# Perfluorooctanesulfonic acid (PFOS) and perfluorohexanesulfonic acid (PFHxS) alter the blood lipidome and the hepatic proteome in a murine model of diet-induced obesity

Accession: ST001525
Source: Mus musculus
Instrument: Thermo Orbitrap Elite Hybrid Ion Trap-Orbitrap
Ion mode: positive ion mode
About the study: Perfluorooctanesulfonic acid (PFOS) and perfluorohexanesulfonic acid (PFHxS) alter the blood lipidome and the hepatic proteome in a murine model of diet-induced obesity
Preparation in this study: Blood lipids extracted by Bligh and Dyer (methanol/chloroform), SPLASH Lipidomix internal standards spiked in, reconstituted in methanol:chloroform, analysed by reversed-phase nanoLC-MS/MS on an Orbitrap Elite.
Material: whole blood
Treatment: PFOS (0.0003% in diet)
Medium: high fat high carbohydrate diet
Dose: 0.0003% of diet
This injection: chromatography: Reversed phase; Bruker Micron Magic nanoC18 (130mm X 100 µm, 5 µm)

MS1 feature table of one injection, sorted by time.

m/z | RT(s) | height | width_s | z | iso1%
614.179 | 583 | 1.2e3 | 50 | - | -
432.068 | 583 | 8.4e2 | 22 | - | -
1041.268 | 583 | 8.2e2 | 16 | - | -
522.113 | 585 | 1.2e3 | 49 | - | -
481.154 | 585 | 9.5e2 | 59 | - | -
560.871 | 586 | 2.6e3 | 122 | - | -
759.222 | 586 | 1.2e3 | 104 | - | -
428.891 | 589 | 7.2e3 | 7 | - | -
434.882 | 589 | 5.3e3 | 8 | - | -
450.873 | 589 | 2.6e3 | 8 | - | -
456.864 | 589 | 1.8e3 | 9 | - | -
540.159 | 589 | 1.2e3 | 78 | - | -
418.033 | 589 | 1.0e3 | 43 | - | -
452.870 | 591 | 5.0e3 | 8 | - | -
454.867 | 591 | 3.9e3 | 7 | - | -
385.873 | 593 | 1.2e3 | 79 | - | -
597.152 | 593 | 9.5e2 | 21 | - | -
449.121 | 594 | 1.3e3 | 26 | - | -
395.062 | 594 | 1.1e3 | 156 | - | -
760.220 | 594 | 8.1e2 | 112 | - | -
566.888 | 597 | 2.6e3 | 238 | - | -
505.795 | 600 | 8.1e2 | 40 | - | -
1146.326 | 602 | 1.0e3 | 38 | - | -
1148.326 | 603 | 1.2e3 | 34 | - | -
389.112 | 603 | 1.1e3 | 55 | - | -
1223.344 | 605 | 9.5e2 | 15 | - | -
358.071 | 606 | 1.3e3 | 142 | - | -
448.099 | 606 | 8.7e2 | 28 | - | -
1037.270 | 608 | 4.7e3 | 7 | 1 | 68
850.251 | 608 | 4.5e3 | 15 | 1 | 79
1072.306 | 608 | 3.9e3 | 15 | 1 | 93
815.214 | 608 | 3.5e3 | 7 | 1 | 72
1111.289 | 608 | 2.3e3 | 7 | 1 | 85
1187.307 | 608 | 1.4e3 | 20 | - | -
890.234 | 608 | 1.1e3 | 21 | 1 | 68
963.251 | 608 | 1.0e3 | 13 | - | -
834.220 | 608 | 9.7e2 | 41 | - | -
999.290 | 608 | 8.4e2 | 29 | - | -
1294.365 | 608 | 8.2e2 | 9 | - | -
753.784 | 611 | 8.3e2 | 37 | - | -
